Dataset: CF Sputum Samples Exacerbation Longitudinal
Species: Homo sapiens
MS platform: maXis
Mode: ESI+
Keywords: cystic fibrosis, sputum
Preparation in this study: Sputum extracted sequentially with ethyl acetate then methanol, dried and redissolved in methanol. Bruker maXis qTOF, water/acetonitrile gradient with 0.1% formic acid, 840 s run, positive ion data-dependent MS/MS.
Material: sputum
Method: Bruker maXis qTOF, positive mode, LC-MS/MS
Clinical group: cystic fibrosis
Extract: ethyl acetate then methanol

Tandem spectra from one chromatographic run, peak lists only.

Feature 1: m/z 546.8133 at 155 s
201.0868 58
290.8911 36
295.1906 30
326.1735 32
358.1710 33
370.3827 40
398.3461 33
402.8313 38
413.2433 36
420.7454 34
433.7632 100
433.8562 36
434.2669 52
434.7313 38
444.2144 31
451.4922 32
454.0246 30
483.2926 32
507.5078 34
529.2566 53
531.2547 32
539.7887 35

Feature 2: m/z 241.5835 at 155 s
100.0918 49
114.9603 47
131.0448 47
134.9441 66
140.0061 46
167.0684 52
168.0747 57
169.8218 60
170.9626 48
177.0809 54
181.9884 48
182.9347 59
183.9563 48
185.0891 46
193.9435 100
196.9139 47
199.9313 70
201.9343 48
211.0434 48
216.9728 63
224.1043 48
236.0669 48

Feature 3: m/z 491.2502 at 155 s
145.0972 100
155.0853 18
173.0934 61
197.1216 18
213.1437 19
230.1109 82
240.1289 21
243.1330 52
245.0864 20
272.1570 21
275.1035 19
297.1325 18
333.1656 25
359.1562 25
367.1609 21
371.1887 18
371.8933 23
403.1989 27
412.1778 29
423.8659 19
455.2680 22
488.3091 30

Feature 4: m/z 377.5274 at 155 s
123.0442 38
129.1029 100
136.0767 44
165.0500 38
187.1096 40
199.1077 60
258.0965 47
266.1169 38
274.8952 42
275.1893 41
277.0280 39
280.9049 39
281.1274 39
283.1029 42
294.9052 73
307.0878 40
314.9143 44
318.9534 44
322.9753 38
323.1183 63
354.8829 56
358.8832 52

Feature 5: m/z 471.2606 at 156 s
101.0698 11
127.0735 8
129.0659 11
129.1001 9
155.0844 10
167.0967 7
185.0539 9
186.0874 30
187.0962 13
215.1404 100
216.1431 19
223.1122 7
277.1440 7
282.0792 8
311.1677 8
315.0521 7
352.8351 7
374.1765 7
379.1902 7
385.4475 7
402.2004 10
405.1994 7

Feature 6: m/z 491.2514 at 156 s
119.0807 52
129.1016 100
130.1101 52
136.0701 43
145.0981 61
173.0920 57
187.0745 49
195.0773 46
226.1606 36
230.1165 47
231.1161 36
243.1361 61
244.1372 55
261.1449 44
263.1062 39
276.1608 42
286.1483 40
323.2078 71
342.1345 47
359.1577 90
360.1715 51
441.0824 45

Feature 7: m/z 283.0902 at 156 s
95.0885 17
110.0702 40
112.0870 23
127.0846 19
136.0638 100
137.0623 22
164.9989 18
183.1421 17
198.0896 18
211.1286 17
216.0796 17
216.7677 18
222.0800 17
225.0766 18
244.1743 17
251.9045 35
254.1036 17
255.1230 23
260.9252 18
260.9702 18
262.9319 28
274.1174 20

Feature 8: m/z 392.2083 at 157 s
132.1047 60
133.0627 44
169.0614 51
179.0711 47
201.1245 48
215.1375 89
217.1209 51
227.1016 54
234.1140 44
241.1300 41
263.0577 42
267.1102 42
281.1281 100
284.8738 50
312.9099 55
333.1002 40
338.1495 89
339.1522 40
344.1010 43
376.1532 67
377.9046 55
388.7091 44

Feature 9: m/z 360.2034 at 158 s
116.0704 30
129.1014 71
147.1125 22
169.0951 43
171.1185 28
185.0934 52
186.1235 22
213.0876 39
234.1461 24
239.1069 24
241.0806 37
244.1658 100
254.1579 31
266.1451 23
271.0648 20
297.1961 22
306.1225 23
315.2023 24
320.9020 37
329.8956 32
335.6878 20
338.9100 28

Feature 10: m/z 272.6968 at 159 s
110.0710 57
123.0596 49
129.1039 100
140.9197 55
151.0888 44
155.1199 55
176.9469 47
183.1340 48
185.1291 56
186.1273 44
214.9285 73
224.7662 46
225.9014 47
226.1229 62
228.2053 50
229.0532 44
231.0919 73
232.0842 49
236.1785 70
254.1886 50
269.1949 58
270.2038 46

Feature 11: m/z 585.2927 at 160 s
127.0873 58
129.1004 14
136.0632 20
155.0822 62
156.0858 13
185.1026 9
216.0952 15
218.1529 10
226.1558 10
252.1359 100
253.1382 19
276.2005 10
321.1591 13
323.2094 49
324.2129 25
351.2075 30
352.2094 11
431.2160 18
470.7354 10
480.8326 12
538.2177 10
548.2276 10

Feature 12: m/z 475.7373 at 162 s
110.0747 19
116.0711 15
129.1016 57
132.1040 14
136.0641 24
144.0660 15
156.0780 50
166.0618 16
217.1550 18
227.1022 16
235.1228 22
240.1379 35
245.0770 14
253.1315 100
254.1334 14
255.1009 14
324.1507 16
339.6861 17
425.7137 14
472.2446 34
473.2505 20
475.7344 33

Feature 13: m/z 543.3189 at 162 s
129.1007 94
157.0974 100
185.0932 43
197.1303 43
212.1030 57
226.1304 45
244.1353 40
258.1071 41
283.1740 34
296.1761 39
297.1410 32
307.1819 31
321.0931 31
328.1534 39
364.0861 32
367.2028 30
372.3502 30
398.2141 32
438.2114 32
444.1590 31
477.9522 31
543.3167 43

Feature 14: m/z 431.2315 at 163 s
101.0702 20
129.1023 36
136.0723 14
141.1035 100
152.0585 21
169.0991 95
182.0840 24
187.1093 24
217.1205 31
226.1183 14
227.1081 16
228.1376 17
229.1204 29
229.1552 21
244.1303 21
310.1805 36
341.1842 43
374.2121 29
387.2027 27
387.7013 15
395.7111 62
396.2152 28

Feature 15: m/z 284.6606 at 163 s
110.0701 27
119.0917 13
120.0808 12
124.0872 70
129.1034 33
130.0888 12
143.0827 12
161.1006 11
208.1088 13
209.1071 15
227.1143 15
231.0969 15
235.1222 32
236.1211 16
241.1313 11
263.1174 66
264.1010 49
265.1140 11
274.1569 29
281.1272 100
282.1302 15
283.1321 14

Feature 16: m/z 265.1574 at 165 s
103.0562 30
103.0764 19
110.0317 18
116.0751 26
120.0819 100
121.0806 19
121.9934 21
136.0051 20
142.0710 19
162.0113 23
166.0359 23
171.0872 21
173.0373 18
182.9069 19
203.9160 18
208.1065 20
215.9860 18
218.9385 19
222.0671 19
229.9124 20
252.9217 23
252.9470 20

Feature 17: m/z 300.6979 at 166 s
110.0698 49
115.0542 28
115.0858 31
120.0839 30
129.1040 56
136.0751 70
147.0445 49
147.1144 38
157.1339 87
173.1159 24
175.1179 27
189.1253 29
211.0366 33
211.1199 100
228.1439 30
228.1648 30
235.1213 34
265.1275 44
266.1332 32
271.1880 27
282.1589 24
297.0502 29

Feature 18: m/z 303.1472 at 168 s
109.0797 30
110.0703 43
112.0765 34
120.0830 48
129.1035 100
141.1024 28
143.1213 60
156.0758 38
173.1002 29
173.1264 33
185.0512 44
187.1472 30
191.0472 32
196.0529 30
201.0868 30
206.0788 30
220.1357 30
230.9033 29
247.1115 32
254.0624 29
275.1497 29
280.7004 30

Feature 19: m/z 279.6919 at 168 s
95.0594 35
107.0480 51
110.0714 47
113.1134 35
115.0883 60
116.0704 35
119.0526 37
120.0826 81
128.0232 35
129.1046 96
130.0874 81
136.0779 100
141.1024 35
152.0811 51
169.1353 41
173.1264 38
194.9191 39
211.0453 37
212.0526 40
250.1000 36
253.1636 38
265.0078 41

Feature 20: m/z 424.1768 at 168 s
102.0562 37
110.0733 93
113.0721 32
120.0812 100
129.1026 62
136.0775 35
157.0984 28
167.0858 52
173.1342 31
183.0774 34
183.1540 31
203.1051 30
205.1000 34
211.1436 41
230.1224 29
235.1199 32
248.1367 28
254.1625 28
290.1258 28
300.1131 29
306.1468 30
365.7246 31

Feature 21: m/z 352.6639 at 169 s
102.0550 20
110.0728 72
120.0813 100
129.1037 39
136.0753 35
147.0444 18
159.0926 22
165.0566 23
166.0654 16
183.1097 18
200.1059 17
209.0579 20
239.1198 16
247.1310 16
258.1558 23
269.1617 15
275.1296 28
286.1483 16
314.1348 37
315.1368 22
348.1762 16
351.1548 19

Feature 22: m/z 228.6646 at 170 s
95.0924 27
97.9903 51
110.0734 25
112.9907 27
115.0895 27
120.0339 26
129.0656 26
129.1021 100
132.0079 25
138.1277 45
141.0079 32
157.0593 25
171.0065 28
182.9186 26
183.1474 26
186.9621 39
189.0405 29
191.9145 27
191.9420 25
195.0731 26
200.9543 35
210.1589 32

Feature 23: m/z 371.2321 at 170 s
102.0526 12
110.0737 23
120.0810 14
129.1033 96
130.0504 23
136.0767 12
166.0641 12
177.0634 12
183.1144 14
201.1199 15
202.1295 14
214.1094 12
215.1410 100
216.1430 15
217.0930 11
224.1502 19
226.1199 12
227.1085 12
245.1207 12
270.1056 14
271.1500 18
290.0799 12

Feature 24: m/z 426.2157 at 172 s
126.0565 24
129.1025 44
136.0780 38
159.0864 27
172.0622 24
173.1316 26
181.0643 27
183.1528 32
184.1129 26
187.1090 28
189.0899 32
215.1395 92
217.0833 100
229.1562 26
244.1660 71
251.1050 38
256.1367 26
265.1188 35
300.2106 28
336.1510 30
352.6818 36
392.2144 29

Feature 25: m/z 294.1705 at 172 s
110.0721 100
115.0520 33
118.0839 41
119.0547 63
120.0815 90
126.0581 46
129.0700 36
129.1026 78
136.0750 75
147.1155 57
148.0803 33
195.0892 40
197.1663 43
202.1100 54
218.0883 32
221.1112 34
222.1156 34
226.1214 37
235.1230 48
240.1383 60
251.1159 40
288.1009 39

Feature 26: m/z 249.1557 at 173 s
100.0499 16
113.1071 39
114.1040 16
120.0797 43
124.0795 16
129.1025 100
130.1062 17
137.9640 16
141.1050 28
142.0520 16
147.1144 17
149.1065 23
166.0897 21
173.0190 19
184.9483 17
192.0744 32
194.9120 24
205.0972 18
208.1151 16
218.7971 17
222.1223 27
240.1367 29

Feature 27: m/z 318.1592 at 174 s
116.0702 11
120.0811 24
127.0881 14
129.1033 100
136.0731 15
143.1226 12
147.1133 13
153.0691 11
156.0773 10
171.0772 17
181.0637 15
199.0708 11
201.1176 16
219.0839 11
240.1366 18
244.1682 15
258.1442 17
259.1056 11
259.1411 11
260.2070 12
263.1411 12
277.1800 10

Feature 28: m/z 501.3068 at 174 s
101.0705 78
110.0714 56
118.0865 65
120.0796 45
123.0486 44
129.1049 100
137.0795 46
155.0815 61
173.0927 54
194.0960 57
197.1325 61
200.1046 43
210.0893 44
212.1041 60
215.1417 52
229.1533 60
243.1361 55
269.1285 43
303.1679 64
355.1618 45
373.1833 47
474.2358 71

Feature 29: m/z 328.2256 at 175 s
107.0501 38
110.0714 100
116.0683 43
119.0482 38
120.0797 39
121.9921 43
126.0546 60
129.1059 28
130.1055 43
136.0789 41
141.1166 41
155.1199 38
170.0640 36
181.0580 30
193.1129 28
212.0468 31
221.1072 30
225.0954 30
229.1595 44
233.0919 27
250.1220 30
271.0960 32

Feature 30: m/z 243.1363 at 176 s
91.0529 24
100.0440 27
110.0683 28
120.0812 38
129.0995 43
132.1029 100
133.0688 31
143.0452 29
147.0504 31
153.0325 24
153.1088 24
167.9029 29
170.0683 31
170.9597 39
179.0418 27
183.1501 25
184.0092 31
185.9375 29
187.0579 29
194.0599 28
197.1747 27
216.1118 24

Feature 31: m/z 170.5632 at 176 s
88.0154 23
88.9552 33
92.9542 25
110.0630 23
110.9773 24
111.0738 32
116.9306 100
124.9723 16
125.9866 25
128.0187 35
128.0344 28
130.9126 22
132.0057 19
134.9421 60
138.9499 32
142.9893 28
143.9989 36
152.9536 62
167.0915 27

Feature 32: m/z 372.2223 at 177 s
102.0561 16
120.0830 39
129.1033 100
131.0470 14
155.1174 12
159.1162 15
173.1298 100
174.1310 14
185.0571 18
186.1243 13
201.1268 21
226.1528 13
229.1559 69
240.1358 14
241.0916 12
251.1474 12
258.1451 12
297.1595 15
298.1635 13
313.1580 13
315.1710 12
325.1513 13

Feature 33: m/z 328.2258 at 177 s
103.0542 30
110.0706 68
120.0805 49
129.1045 37
130.0886 34
136.0806 22
139.0578 21
140.0029 35
147.0445 23
164.0722 20
172.0466 20
183.1530 33
186.1268 21
195.0997 21
197.1391 20
215.1409 100
227.8860 21
229.1496 27
262.1708 22
263.9081 28
265.0823 22
280.9345 23

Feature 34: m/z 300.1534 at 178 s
102.0561 55
110.0710 49
115.0850 45
120.0807 98
129.1033 74
135.0459 45
136.0768 100
137.0792 49
144.1054 41
147.1107 56
165.0583 53
167.0864 44
197.1045 45
198.1046 32
203.0700 37
214.1314 46
219.1240 35
242.1138 35
243.1448 35
284.1084 33
293.1210 34
296.0666 34

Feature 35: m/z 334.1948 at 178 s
102.0535 10
110.0714 9
120.0838 21
129.1036 100
136.0759 15
156.0778 9
159.0936 8
166.0873 12
169.1378 8
172.1118 7
186.1221 8
188.0717 13
197.1285 41
210.1240 8
222.1251 11
239.1157 15
240.1349 31
243.1864 8
244.1277 8
260.1978 10
294.1819 9
322.1500 8

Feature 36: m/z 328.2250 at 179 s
110.0732 100
116.0704 49
120.0807 80
129.1036 64
136.0737 48
140.0665 38
176.0875 38
199.0431 37
202.9481 41
208.8997 37
216.1356 45
222.1404 41
239.0515 38
241.1300 49
245.9003 51
247.1189 41
253.1169 39
260.9381 40
266.9292 36
299.2289 37
313.1897 44
325.1248 37

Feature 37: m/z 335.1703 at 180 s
110.0719 27
116.0704 30
120.0828 65
129.1023 100
130.0885 28
136.0769 50
143.1187 18
147.1146 23
169.1377 24
170.1343 20
186.1194 17
191.1198 28
195.0887 17
197.1308 25
217.1364 35
225.0894 18
251.1056 46
260.1994 20
272.1322 15
278.1583 18
287.0580 19
296.9164 19

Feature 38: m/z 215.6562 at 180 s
100.9913 29
111.0926 35
114.0328 30
120.0797 28
124.9634 35
129.1030 100
132.1017 35
135.0621 28
135.9772 68
140.0641 40
147.1131 54
150.0582 28
155.9166 31
158.9255 35
165.9949 29
168.9509 31
174.9537 59
181.9895 34
184.1562 29
191.9476 37
196.0556 33
200.0032 34

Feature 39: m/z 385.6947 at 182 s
102.0568 59
120.0828 33
121.0866 50
127.0866 35
129.1044 81
130.0866 66
132.1006 46
136.0757 81
137.0865 36
147.1165 100
159.0962 31
171.0784 39
189.0877 37
201.1260 50
217.0853 49
217.1382 33
240.1378 34
249.1604 60
278.1575 38
279.1035 35
320.1452 35
337.1406 34

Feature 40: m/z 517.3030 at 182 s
110.0711 47
136.0747 49
157.0628 40
170.0629 28
173.1300 56
187.0737 41
201.1235 44
202.0842 47
213.0871 58
215.1440 52
216.1440 42
229.1240 28
258.1082 34
269.1648 35
272.1813 100
273.1886 29
287.1736 31
297.1558 88
300.1759 34
315.1687 53
351.0691 29
368.2048 29

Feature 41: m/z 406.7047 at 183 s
102.0546 12
110.0712 10
120.0819 12
129.0681 8
129.1042 14
136.0758 14
143.1166 10
166.0614 17
170.1215 13
173.0928 22
189.0673 8
197.1292 66
198.1323 11
215.1402 63
235.1210 100
236.1233 19
301.1301 15
324.6853 8
336.1617 15
370.1915 9
398.1847 37
399.1904 8

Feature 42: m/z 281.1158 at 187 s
110.0722 20
120.0815 100
121.0859 36
129.1026 21
130.0874 16
136.0417 19
136.0736 20
143.9989 18
157.1097 19
166.0926 27
171.0404 16
179.0628 17
183.0640 19
186.0903 23
206.0502 16
206.0883 19
233.0767 16
243.0792 16
267.1046 16
270.1940 30
277.0751 19
278.0392 19

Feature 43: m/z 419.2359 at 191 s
110.0717 16
113.0709 13
114.0544 36
115.0874 12
120.0814 100
127.0500 17
129.1044 24
132.1018 16
136.0754 25
143.1197 21
155.0456 20
155.0842 15
166.0885 34
169.0947 13
172.0751 23
173.0907 13
186.1244 19
187.1453 67
215.1433 15
226.1220 14
235.1238 11
265.0940 12

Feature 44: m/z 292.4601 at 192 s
120.0815 100
129.1064 43
130.0828 78
138.0575 46
142.0212 42
145.0133 39
158.8979 41
167.0401 42
169.1275 57
176.0532 42
179.0951 37
197.1328 57
199.1853 67
207.0991 37
226.1558 64
227.1796 45
228.1926 40
233.9039 38
246.0813 46
246.1880 61
269.1318 40
279.1521 43

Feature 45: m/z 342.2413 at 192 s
120.0813 57
129.1047 31
130.0662 34
130.1055 19
143.0452 19
155.0827 21
183.1494 38
197.1272 22
203.1040 19
206.1588 20
218.0706 20
220.0353 23
221.1349 19
228.0663 35
229.1545 100
237.0280 20
237.1414 22
239.1183 26
241.1136 21
243.1325 23
265.0608 30
275.0738 21

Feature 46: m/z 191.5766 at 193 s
88.0304 19
106.0659 67
107.0494 36
114.0378 100
115.0222 19
116.0479 29
117.0573 29
118.0416 26
118.0667 73
119.0653 30
120.0463 32
121.0106 80
122.0242 19
145.0782 64
146.0604 64
149.0627 19
152.0723 33
160.0450 24
163.0490 19
173.0709 51
174.0788 41
190.0293 19

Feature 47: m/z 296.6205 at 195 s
120.0797 100
129.1041 27
134.9395 28
136.0759 46
141.1024 28
154.9613 28
157.0743 33
175.0459 27
189.0551 29
192.1241 30
194.0849 32
195.0954 28
202.0701 28
210.0288 28
214.9159 44
236.1067 29
248.1117 27
249.1598 27
266.1462 27
268.1145 28
284.1151 31
291.7063 27

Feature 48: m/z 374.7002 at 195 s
120.0825 25
129.1031 86
132.1018 24
136.0789 22
143.1164 12
154.0509 14
157.1342 17
173.1283 15
181.0609 24
199.0755 15
217.0801 54
226.1169 13
229.1553 100
230.1618 18
233.1268 13
245.0785 14
253.1655 13
312.9156 15
318.1897 13
354.8919 18
357.2568 21
358.1484 16

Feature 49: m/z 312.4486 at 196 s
107.0501 35
120.0805 82
127.0881 48
129.1042 57
156.0779 100
159.0937 82
200.0918 34
200.1410 54
211.9857 33
214.9139 36
223.0836 33
225.1740 40
242.1990 94
260.9171 36
260.9445 38
270.1057 42
270.1911 44
271.1337 34
276.9187 43
279.0590 36
284.1237 59
288.9314 71

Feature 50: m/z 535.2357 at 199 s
120.0802 100
129.1046 40
173.0923 29
197.1328 25
201.1019 34
215.1404 65
219.0926 26
221.1319 26
243.1421 32
247.1158 29
279.1658 25
280.1772 24
306.1538 30
316.1339 25
366.1710 28
413.7046 27
419.2314 37
447.2330 30
477.2216 25
518.2405 29
519.2681 28
535.2350 50

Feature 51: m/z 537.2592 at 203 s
120.0820 100
129.1069 32
132.1023 28
136.0758 79
141.0646 26
155.0827 33
157.1110 28
173.1312 25
187.1455 26
195.0848 49
197.1290 23
205.0826 24
215.1409 23
229.1567 29
231.0990 27
235.1157 28
244.1481 26
254.0648 23
259.0981 27
267.1161 25
432.1583 28
447.2355 28

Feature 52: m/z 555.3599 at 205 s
104.0730 29
136.0770 32
166.0846 27
218.1508 35
229.1599 55
254.0602 38
265.1568 31
315.1679 29
325.1518 35
326.6675 26
343.2119 29
363.1904 27
371.2373 28
411.6750 27
428.2590 28
428.6693 31
439.1469 29
447.2340 42
451.3232 28
470.1456 33
504.1821 28
555.3629 100

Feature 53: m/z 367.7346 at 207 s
110.0730 16
129.1015 16
130.1033 14
157.1017 14
157.1343 53
158.1372 27
166.0648 15
208.1177 17
209.1087 27
235.1211 100
236.1213 27
284.1300 14
300.1427 17
304.1834 21
306.1205 15
306.1604 24
318.0832 14
318.8219 15
342.1582 14
345.6533 17
347.1275 13
355.9072 15

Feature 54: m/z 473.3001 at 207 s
120.0805 84
129.1004 62
136.0747 98
159.0786 49
166.0863 61
171.1115 55
197.1284 65
199.1797 48
215.1408 84
225.1250 60
229.1591 73
231.1752 100
233.1618 50
244.1322 49
263.1437 45
338.2085 86
343.2067 57
364.8232 54
367.0389 46
403.4187 45
451.1709 46
471.7054 64

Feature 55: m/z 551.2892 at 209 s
117.9995 46
120.0797 74
129.1018 46
132.1000 54
136.0774 68
172.1197 45
205.1041 62
229.1200 100
282.1527 47
285.1555 53
295.1647 50
306.1482 51
325.2129 47
326.1823 47
448.2209 47
467.2572 45
470.2821 47
478.7357 47
501.7362 63
509.0064 47
519.5103 58
549.7291 64

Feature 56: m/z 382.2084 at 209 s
112.0876 55
120.0809 67
129.1038 100
130.1066 60
132.0811 56
136.0781 53
143.1209 56
166.0873 62
167.0787 44
173.1264 48
186.1246 51
226.1212 47
228.1395 48
229.0743 44
242.1881 52
244.9213 50
254.1313 62
294.1844 48
296.1807 54
297.1737 62
324.6656 61
339.2146 74

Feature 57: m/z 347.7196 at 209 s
110.0716 64
111.0746 23
132.1027 39
136.0769 26
157.1350 20
164.0850 14
176.1144 24
177.0687 13
203.1391 20
223.1567 73
233.1527 19
242.1578 32
249.1095 13
251.1511 100
252.1564 18
263.0868 13
304.9380 13
319.1489 16
319.2114 15
337.1296 13
340.2355 15
344.1738 25

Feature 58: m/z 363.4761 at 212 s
110.0700 48
120.0799 81
129.1066 47
170.0623 71
197.1384 50
243.1275 59
244.7936 48
245.0864 53
249.1535 48
253.1180 48
256.1859 49
263.0836 57
270.1955 67
278.9027 48
282.8418 50
284.0648 46
317.1468 50
321.0824 48
338.9149 100
343.2214 59
357.1285 46
361.2049 46

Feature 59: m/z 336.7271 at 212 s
112.0864 18
120.0808 17
132.1014 35
154.0987 19
155.0831 19
157.1102 14
187.1445 15
197.1054 54
214.1312 16
215.1425 17
233.1520 15
275.1035 14
276.8901 35
282.1960 32
299.2214 100
300.2267 24
310.2002 20
312.9127 27
326.2276 20
327.2162 80
327.7173 15
328.2158 27

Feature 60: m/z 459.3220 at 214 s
120.0817 30
129.1052 21
130.0649 20
132.1025 34
142.1221 18
187.1449 52
197.1039 20
199.1822 57
215.1415 60
225.0992 41
227.1778 71
233.1513 100
243.1351 42
263.1415 34
282.2180 16
294.1861 18
321.1359 15
328.2209 31
333.1438 15
339.1810 16
365.1636 20
366.1602 17
